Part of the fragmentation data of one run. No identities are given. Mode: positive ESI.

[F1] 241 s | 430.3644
m/z          abundance
-------------------------
226.946      999
158.890      367
90.993       274
317.253      154
173.057      113
185.122      100
209.144      88
316.744      71
151.069      58
190.185      56
384.916      56
353.346      52
89.116       51
144.985      43

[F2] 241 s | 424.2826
m/z          abundance
-------------------------
237.146      999
266.173      261
96.979       228
222.218      132
422.277      95
109.886      31

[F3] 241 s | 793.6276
m/z          abundance
-------------------------
250.201      999
221.147      952
266.147      432
406.335      205
362.373      194
206.045      135
408.284      113
220.188      77
222.193      74
150.031      69
248.126      48
94.074       45
164.104      38
178.012      35

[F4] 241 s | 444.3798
m/z          abundance
-------------------------
315.120      999
427.075      695
427.395      588
133.043      212
330.928      206
163.104      176
110.998      168
262.744      161
71.038       131
164.988      126
233.235      124
101.137      122
237.976      120
87.061       120

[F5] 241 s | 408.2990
m/z          abundance
-------------------------
81.085       999
250.134      923
94.064       734
178.143      312
266.176      229
164.138      187
150.067      184
108.065      164
205.990      145
137.160      131
135.992      111
165.135      68
267.167      64
151.039      43

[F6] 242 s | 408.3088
m/z          abundance
-------------------------
250.150      999
221.227      624
80.939       368
266.180      335
406.303      146
94.068       132
206.168      123
178.050      110
362.384      95
164.072      94
150.057      75
220.244      68
391.338      65
248.132      62

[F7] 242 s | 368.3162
m/z          abundance
-------------------------
98.957       999
350.332      215
175.135      165
193.179      122
164.936      72
123.104      70
254.909      60
141.157      56
133.131      53
219.061      43
351.325      42
351.697      35
94.988       34
85.095       34

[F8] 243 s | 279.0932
m/z          abundance
-------------------------
223.100      999
218.987      662
250.977      609
149.061      358
164.895      348
233.137      183
194.997      129
185.037      126
142.829      116
242.745      106
95.028       99
205.000      97
80.974       92
250.139      81

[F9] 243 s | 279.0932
m/z          abundance
-------------------------
201.012      999
251.095      790
261.090      108
202.054      71
205.040      58
232.988      44
164.904      38
221.096      34

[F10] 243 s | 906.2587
m/z          abundance
-------------------------
429.118      999
355.100      651
341.059      415
299.132      403
221.123      377
359.142      318
285.019      290
281.210      156
362.812      144
566.536      108
625.601      106
491.442      100
703.026      100
505.832      97

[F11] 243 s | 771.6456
m/z          abundance
-------------------------
173.091      999
209.045      843
95.066       811
163.057      772
131.136      627
228.181      572
191.127      519
149.088      481
596.324      251
181.085      247
128.154      230
227.158      219
183.953      218
97.046       217

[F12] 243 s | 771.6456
m/z          abundance
-------------------------
244.139      999
753.540      854
487.432      617
704.133      501
228.188      398
629.290      392
402.177      204
629.623      200
725.755      195
386.099      194
567.904      136
727.726      128
612.380      99
748.609      99

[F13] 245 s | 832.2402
m/z          abundance
-------------------------
355.060      999
281.103      335
267.011      222
503.055      171
428.946      104
577.149      104
414.984      98
560.104      90
764.501      87
340.867      87
369.112      76
763.708      72
745.390      70
772.443      67

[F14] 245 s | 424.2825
m/z          abundance
-------------------------
237.153      999
220.837      227
288.889      199
266.186      193
97.054       132
422.336      102
239.196      85
89.025       57
238.825      49
133.020      46
236.204      40
109.982      37
90.948       33

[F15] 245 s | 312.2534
m/z          abundance
-------------------------
183.107      999
165.112      205
121.084      118
294.804      111
88.990       110
90.992       92
233.939      75
189.113      74
177.070      65
152.866      65
219.023      65
164.089      63
294.261      61
276.222      60

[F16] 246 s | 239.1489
m/z          abundance
-------------------------
89.044       999
133.106      685
91.071       364
177.046      197
150.926      107
197.069      100
161.206      93
113.029      86
134.018      85
179.103      60

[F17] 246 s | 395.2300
m/z          abundance
-------------------------
124.932      999
133.066      585
194.906      409
237.258      397
377.415      334
196.203      219
197.032      200
272.284      167
177.021      157
255.228      139
208.063      128
195.211      126
89.097       99

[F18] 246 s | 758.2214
m/z          abundance
-------------------------
299.028      999
281.061      394
503.079      342
149.124      225
621.939      198
414.932      189
158.865      187
359.231      132
428.949      132
225.158      127
487.128      107
355.249      106
418.936      92
644.821      89

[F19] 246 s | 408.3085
m/z          abundance
-------------------------
250.163      999
221.120      511
80.962       340
266.091      247
164.119      240
206.077      182
89.031       160
278.171      129
178.084      126
406.306      123
362.235      95
195.093      71
133.174      65
273.003      61

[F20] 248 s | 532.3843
m/z          abundance
-------------------------
515.501      999
133.085      561
233.262      352
486.587      266
88.932       243
418.260      232
397.040      216
276.993      205
350.319      191
165.002      189
418.695      162
404.421      152
488.038      149
173.205      96

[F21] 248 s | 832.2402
m/z          abundance
-------------------------
354.996      999
298.824      181
239.087      147
383.746      121
91.002       120
673.982      106
226.927      101
560.734      96
285.245      70
281.067      60
225.003      59
419.344      58
336.932      58
503.270      53

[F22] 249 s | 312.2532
m/z          abundance
-------------------------
183.163      999
121.131      161
98.887       109
95.107       96
112.922      59
165.214      55
259.096      47
266.110      44
96.041       36
154.067      33

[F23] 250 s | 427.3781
m/z          abundance
-------------------------
409.289      999
111.140      646
146.974      439
71.031       403
290.942      395
233.126      380
226.912      375
381.177      372
101.119      365
290.077      327
269.328      311
68.991       309
315.021      272
307.098      203

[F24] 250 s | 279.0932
m/z          abundance
-------------------------
223.008      999
148.973      703
251.246      491
219.029      391
164.929      205
204.819      178
232.913      169
195.792      167
195.044      164
251.859      117
178.019      104
81.024       100
157.884      92
202.926      90

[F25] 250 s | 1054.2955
m/z          abundance
-------------------------
221.220      999
238.985      829
298.971      813
149.082      696
355.165      673
354.819      597
633.481      410
599.327      380
285.071      225
341.013      218
429.192      201
281.177      179
344.977      176
308.812      169

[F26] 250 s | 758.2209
m/z          abundance
-------------------------
281.041      999
428.991      507
503.086      487
341.029      383
326.887      121
689.740      119
690.723      109
503.462      107
265.045      106
414.994      98
249.010      94
294.870      79
354.932      73
740.313      73

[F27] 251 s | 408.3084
m/z          abundance
-------------------------
250.170      999
221.157      732
81.007       528
266.208      360
278.195      298
93.989       257
195.148      234
206.136      229
178.016      200
192.223      166
249.163      132
248.213      110
150.107      108
136.128      88

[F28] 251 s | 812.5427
m/z          abundance
-------------------------
794.569      999
778.593      361
776.513      149
744.845      79
794.196      77
676.786      62
779.255      59
795.645      46
743.911      39
714.485      36
686.325      34

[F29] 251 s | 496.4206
m/z          abundance
-------------------------
283.162      999
132.960      253
89.106       210
177.036      142
316.779      114
479.487      106
360.840      88
270.916      78
200.192      73
478.964      70
351.817      69
292.898      69
195.201      60
245.083      55

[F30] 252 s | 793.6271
m/z          abundance
-------------------------
250.118      999
221.252      879
362.400      253
294.271      172
266.332      169
220.864      162
249.272      150
164.138      144
278.248      114
554.825      80
136.092      73
600.208      69
362.042      69
93.979       65

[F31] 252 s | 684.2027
m/z          abundance
-------------------------
428.969      999
359.004      674
340.963      237
221.002      222
667.125      116
299.024      114
488.900      106
354.928      99
110.984      97
461.159      91
314.103      82
400.822      78
569.339      76
412.772      72

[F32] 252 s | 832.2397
m/z          abundance
-------------------------
355.045      999
281.056      177
266.891      175
503.050      134
429.095      109
414.968      97
815.342      93
785.935      82
764.678      79
577.097      78
732.923      77
519.138      73
679.719      62
730.281      62

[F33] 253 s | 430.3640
m/z          abundance
-------------------------
226.990      999
158.949      420
90.947       161
294.951      149
316.959      65
175.026      47
362.737      47
226.202      44
371.013      38
146.920      37
395.075      36
191.005      34
224.863      34
98.000       33

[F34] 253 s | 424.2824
m/z          abundance
-------------------------
237.104      999
96.896       264
266.195      222
222.101      111
220.831      68
239.166      65
310.106      45
288.724      43
265.172      40

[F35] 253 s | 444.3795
m/z          abundance
-------------------------
427.277      999
315.243      915
269.146      855
128.972      546
240.968      355
308.994      259
277.090      246
266.877      213
383.742      174
165.133      156
111.093      152
164.796      140
90.911       126
315.937      120

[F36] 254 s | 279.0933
m/z          abundance
-------------------------
251.101      999
149.019      774
164.849      502
80.905       481
223.169      395
195.055      340
222.817      234
177.985      203
87.083       192
127.926      105
220.021      99
219.055      95
148.182      90
161.062      88

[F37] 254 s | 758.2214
m/z          abundance
-------------------------
281.094      999
503.158      449
341.041      358
355.017      210
428.952      180
414.982      166
429.326      153
264.947      104
617.483      92
690.056      90
326.964      88
690.702      84
689.637      83
622.042      82

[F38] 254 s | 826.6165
m/z          abundance
-------------------------
408.231      999
441.332      497
362.300      454
780.714      423
554.850      422
758.957      359
758.315      216
250.117      177
690.627      172
334.369      103
622.860      102
781.658      98
742.048      93
794.571      88

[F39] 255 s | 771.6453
m/z          abundance
-------------------------
175.092      999
163.104      968
173.145      796
193.163      713
228.155      694
209.223      501
181.188      461
131.099      437
107.086      400
111.130      306
93.087       292
121.069      288
211.160      280
191.179      262

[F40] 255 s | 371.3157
m/z          abundance
-------------------------
129.104      999
111.019      714
146.975      713
100.998      451
355.096      236
285.049      195
259.129      81
241.161      73
82.938       44
342.904      39
90.956       38
228.008      32

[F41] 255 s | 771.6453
m/z          abundance
-------------------------
244.124      999
228.198      497
386.332      149
227.088      101
243.276      78
384.973      68
226.120      66
385.872      51
737.501      47
402.353      46
612.491      39
635.829      39
703.992      39
490.489      39

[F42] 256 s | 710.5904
m/z          abundance
-------------------------
325.317      999
221.200      168
250.037      165
464.941      86
325.743      41
192.036      40
94.133       39
334.233      36
438.152      36
377.798      36
326.827      35
455.271      33
98.957       30

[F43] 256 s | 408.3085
m/z          abundance
-------------------------
250.158      999
221.212      817
81.067       423
266.144      232
94.082       178
206.172      142
164.106      120
362.281      98
178.099      94
150.054      94
192.164      91
220.194      74
248.142      67
136.034      49

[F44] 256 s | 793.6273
m/z          abundance
-------------------------
221.226      999
250.195      962
266.102      286
362.321      207
220.197      165
206.111      118
248.145      75
249.201      74
164.081      69
94.022       67
222.237      67
294.161      56
150.058      52
192.143      51

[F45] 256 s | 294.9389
m/z          abundance
-------------------------
90.960       999
158.893      760
226.941      432
267.015      385
249.150      148
206.184      125
277.126      113
172.203      94
221.225      86
158.192      66
241.127      63
248.807      53
66.953       52
198.952      51

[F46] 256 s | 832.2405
m/z          abundance
-------------------------
355.039      999
298.994      504
414.957      161
284.947      137
340.952      131
281.077      130
416.019      120
474.923      109
428.999      104
291.080      97
368.879      96
245.905      94
680.938      85
279.067      81

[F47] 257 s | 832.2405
m/z          abundance
-------------------------
355.039      999
267.090      158
815.551      147
763.925      146
281.051      131
428.952      120
503.160      87
814.743      85
250.983      80
786.548      68
355.741      63
429.278      59
732.266      59
323.115      48

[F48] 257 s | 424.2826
m/z          abundance
-------------------------
237.228      999
96.997       267
266.084      155
222.102      148
239.155      37
288.907      35

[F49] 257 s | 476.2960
m/z          abundance
-------------------------
221.138      999
309.335      293
250.186      259
266.143      228
459.201      169
146.944      168
80.973       156
158.901      149
362.283      142
164.977      107
203.137      88
306.966      85
430.812      77
309.009      76

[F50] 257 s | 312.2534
m/z          abundance
-------------------------
183.027      999
120.970      215
277.316      95
224.931      73
284.170      68
164.923      63
89.015       59
253.039      54
209.863      44
71.072       44
159.172      42
158.835      40
184.210      39
226.813      32

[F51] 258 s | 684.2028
m/z          abundance
-------------------------
429.131      999
359.059      548
355.079      529
340.818      215
221.143      201
358.651      152
295.153      125
271.077      112
299.285      105
352.767      99
149.168      88
289.000      84
571.821      83
417.127      76

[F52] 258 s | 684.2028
m/z          abundance
-------------------------
429.151      999
341.034      521
355.090      294
667.503      164
267.051      89
324.866      77
615.806      70
667.873      63
666.488      51
639.578      47
616.684      42
358.751      38
280.926      37
221.199      36

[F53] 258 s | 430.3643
m/z          abundance
-------------------------
227.141      999
226.837      750
158.869      597
90.971       499
316.870      156
290.802      145
94.941       144
327.408      143
162.943      104
198.190      100
368.021      99
203.201      99
192.930      99
109.135      92

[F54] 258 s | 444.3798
m/z          abundance
-------------------------
315.137      999
427.354      813
121.037      311
129.027      201
132.990      168
308.760      166
269.212      166
240.252      144
85.059       122
110.926      118
233.006      99
100.905      89
427.687      89
90.925       85

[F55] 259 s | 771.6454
m/z          abundance
-------------------------
163.114      999
228.232      959
95.102       942
175.150      847
173.126      828
97.114       794
193.166      558
107.128      532
181.132      499
109.121      430
209.185      320
121.135      316
227.127      287
149.091      241

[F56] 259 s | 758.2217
m/z          abundance
-------------------------
281.032      999
429.102      495
503.066      450
340.969      281
415.054      242
264.981      195
621.795      158
622.282      151
324.958      144
266.973      112
249.026      112
740.543      106
715.466      103
299.048      95

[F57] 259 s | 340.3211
m/z          abundance
-------------------------
97.071       999
95.059       406
228.068      372
305.055      344
235.068      316
83.072       311
183.081      301
125.025      276
134.890      253
121.118      248
204.783      234
146.881      232
272.801      221
163.023      207

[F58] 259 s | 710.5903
m/z          abundance
-------------------------
325.326      999
221.237      179
250.083      124
325.922      102
266.035      71
219.995      58
408.314      54
227.035      43

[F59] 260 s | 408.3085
m/z          abundance
-------------------------
250.212      999
221.196      670
81.032       354
266.195      172
206.122      140
362.312      96
164.089      95
94.015       91
178.032      89
150.074      83
220.156      83
192.086      78
248.158      69
136.078      65

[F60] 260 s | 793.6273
m/z          abundance
-------------------------
221.189      999
250.180      888
266.157      290
362.322      128
408.314      96
206.190      72
150.062      66
249.314      63
164.145      61
178.118      61
222.103      59
136.170      57
220.055      49
192.114      46

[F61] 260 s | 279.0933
m/z          abundance
-------------------------
251.063      999
148.970      934
223.177      833
195.023      244
164.897      242
261.176      175
177.851      155
250.726      152
200.946      146
167.110      143
237.057      123
91.009       118
232.770      115
191.076      110

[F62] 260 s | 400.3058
m/z          abundance
-------------------------
271.092      999
382.438      549
116.065      271
383.191      224
89.056       210
209.086      149
164.992      129
121.085      92
133.024      73
183.031      69
333.326      58
197.099      55
92.952       35
98.104       34

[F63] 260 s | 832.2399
m/z          abundance
-------------------------
354.902      999
299.013      547
221.152      424
355.296      287
428.997      266
281.142      250
492.812      222
184.143      181
239.060      146
415.266      98
355.965      85
345.161      83
88.948       75
284.921      73

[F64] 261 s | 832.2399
m/z          abundance
-------------------------
355.049      999
281.125      251
340.942      177
266.998      173
251.062      137
815.532      105
695.775      100
577.289      96
785.961      96
820.199      93
763.616      65
797.428      64
696.195      61
429.223      58

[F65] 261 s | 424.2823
m/z          abundance
-------------------------
237.108      999
96.955       364
266.127      349
222.193      141
288.810      117
220.997      116
133.126      67
236.747      66
239.022      42
110.996      39
180.020      35
407.145      31

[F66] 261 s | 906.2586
m/z          abundance
-------------------------
429.037      999
355.155      532
225.095      274
221.076      218
280.874      208
284.992      205
354.711      190
298.718      188
414.929      156
358.781      155
566.839      129
177.139      125
359.142      120
174.984      106

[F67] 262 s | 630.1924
m/z          abundance
-------------------------
357.066      999
373.225      688
354.957      528
356.013      373
372.237      275
223.067      250
371.007      244
430.965      149
225.114      145
224.040      142
286.904      141
299.016      107
281.188      95
285.144      79

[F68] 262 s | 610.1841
m/z          abundance
-------------------------
355.043      999
285.116      333
105.058      227
501.804      175
271.020      155
414.954      122
549.372      121
239.111      112
344.791      107
154.980      100
280.877      96
529.467      96
338.729      89
292.796      88

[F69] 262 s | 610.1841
m/z          abundance
-------------------------
355.032      999
473.925      259
593.477      213
542.651      124
295.077      105
563.730      103
548.906      93
280.945      68
474.871      65
367.417      61
266.991      60
371.060      58
405.892      56
602.161      55

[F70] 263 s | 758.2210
m/z          abundance
-------------------------
281.021      999
503.160      520
429.085      328
415.094      210
340.984      195
690.698      132
264.965      114
689.906      94
734.646      93
248.857      91
741.797      82
553.900      75
621.627      67
298.999      60

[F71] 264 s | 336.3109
m/z          abundance
-------------------------
151.116      999
89.018       282
276.309      125
170.941      103
173.187      71
319.274      65
185.078      61
87.023       59
245.113      58
113.034      50
143.022      46

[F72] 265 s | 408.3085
m/z          abundance
-------------------------
250.158      999
221.191      579
266.188      259
81.068       210
192.073      195
195.079      146
93.974       140
108.049      105
294.303      103
164.834      100
130.088      96
356.976      81
248.026      81
178.089      81

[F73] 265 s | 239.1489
m/z          abundance
-------------------------
89.055       999
133.104      550
198.178      143
226.975      140
90.911       106
73.016       105
177.076      104
179.065      102
119.030      81
180.848      78
150.894      57
137.042      48
163.054      47
84.981       37

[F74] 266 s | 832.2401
m/z          abundance
-------------------------
355.047      999
281.110      281
503.044      192
428.990      178
415.124      114
266.837      110
695.972      85
764.810      85
401.147      74
763.765      58
341.033      49
627.837      49
785.995      42
815.397      40

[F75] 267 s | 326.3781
m/z          abundance
-------------------------
183.119      999
309.127      818
186.167      655
165.045      209
258.897      204
266.116      185
308.359      184
281.132      173
191.051      147
280.799      133
215.014      129
251.147      110
197.195      106
279.906      104

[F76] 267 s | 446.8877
m/z          abundance
-------------------------
243.018      999
431.004      329
106.968      307
429.141      229
360.785      220
174.812      204
369.319      141
226.998      118
344.891      111
341.069      107
383.349      104
343.054      82
327.036      77
360.218      72

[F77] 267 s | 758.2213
m/z          abundance
-------------------------
281.088      999
503.099      418
429.172      408
503.552      302
341.109      251
355.268      237
415.018      177
327.025      155
689.743      133
740.595      108
690.308      105
265.042      89
298.946      85
622.477      84

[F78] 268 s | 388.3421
m/z          abundance
-------------------------
129.116      999
371.275      603
147.052      538
111.027      361
259.158      306
89.015       198
372.455      96
82.962       96
101.038      91
133.091      88
319.150      86
164.065      64
241.114      63
106.880      55

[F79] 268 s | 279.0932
m/z          abundance
-------------------------
223.089      999
148.942      789
251.140      660
218.970      310
232.940      246
166.934      216
91.083       192
261.256      175
86.994       175
205.062      137
72.996       135
201.072      132
154.824      114
139.172      102

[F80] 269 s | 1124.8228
m/z          abundance
-------------------------
1056.755     999
1107.757     374
1078.798     262
836.691      256
920.751      214
1048.586     155
1012.834     132
855.500      117
485.191      116
693.794      116
930.135      112
904.674      108
886.718      99
989.040      99

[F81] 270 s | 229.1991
m/z          abundance
-------------------------
212.221      999
213.095      589
195.070      232
177.145      215
170.001      202
202.152      126
188.031      115
148.094      112
188.889      87
224.763      68
215.179      60
192.888      55
204.136      48
114.009      44

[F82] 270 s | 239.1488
m/z          abundance
-------------------------
89.075       999
133.169      840
91.016       237
194.082      147
72.923       120
134.017      109
221.167      75
104.982      73
195.077      69
173.033      65
122.851      63
161.007      59
84.025       56
149.053      56

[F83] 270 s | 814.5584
m/z          abundance
-------------------------
796.649      999
780.624      451
746.747      161
678.766      92
610.907      86
778.649      79
714.516      71
797.730      65
738.659      32
768.656      32
679.244      32
796.156      30

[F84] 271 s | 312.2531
m/z          abundance
-------------------------
183.092      999
107.954      165
168.018      87
271.306      76
211.886      76
73.044       75
295.048      74
90.882       69
226.739      64
205.971      61
221.035      59
223.261      58
148.925      55
267.082      53

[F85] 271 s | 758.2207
m/z          abundance
-------------------------
281.072      999
503.116      793
429.154      525
341.057      318
415.051      255
689.698      194
248.990      117
265.076      115
711.868      99
690.197      97
741.513      89
498.847      88
690.712      78
355.052      78

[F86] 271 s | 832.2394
m/z          abundance
-------------------------
355.052      999
359.010      279
299.191      276
221.076      270
280.990      263
284.866      150
148.988      133
239.163      109
429.337      105
289.114      105
418.939      103
288.734      88
184.077      74
577.271      63

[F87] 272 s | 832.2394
m/z          abundance
-------------------------
355.169      999
266.963      251
429.057      166
695.883      138
764.636      128
280.997      123
815.519      106
679.766      103
696.867      103
340.930      102
785.854      83
400.951      70
747.964      64
325.244      64

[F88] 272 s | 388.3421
m/z          abundance
-------------------------
128.996      999
371.245      859
147.002      815
111.114      689
89.111       465
133.065      460
259.120      287
325.184      270
328.846      166
70.998       161
240.967      141
100.949      122
177.071      116
98.909       83

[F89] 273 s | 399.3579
m/z          abundance
-------------------------
271.119      999
383.359      713
164.976      432
177.188      112
283.092      108
132.865      101
121.055      98
276.905      76
267.717      70
112.971      66
89.029       64
359.226      61
118.946      58
209.027      45

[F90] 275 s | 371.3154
m/z          abundance
-------------------------
129.120      999
110.998      673
147.032      529
101.083      180
284.801      117
355.024      107
98.960       97
311.376      55
164.984      45
234.836      42
353.045      40
82.934       37
72.970       36

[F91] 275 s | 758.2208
m/z          abundance
-------------------------
281.040      999
429.074      457
341.015      435
503.020      413
415.108      301
248.972      179
354.932      176
265.038      142
503.423      141
711.724      120
325.176      98
690.723      79
573.694      73
281.717      65

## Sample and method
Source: Komagataella phaffii
Mass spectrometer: Orbitrap ID-X
Preparation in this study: Reverse phase Acquity HSS T3 column (2.1x150 mm, 1.8 um), ACN/water and IPA/ACN with ammonium formate and formic acid, 23 min gradient; Orbitrap ID-X, positive mode, MSn with ion trap MS3.
Study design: Lipidomics of the yeast Komagataella phaffii by reverse-phase LC-MS/MS and MSn on an Orbitrap ID-X. The data set serves lipid annotation using MS3 fragmentation; no experimental groups are compared.
Material: yeast cells
Method: reverse phase, positive mode, MSn (MS3) on Orbitrap ID-X
Dataset: Komagataella phaffii lipids RP IDX
MassIVE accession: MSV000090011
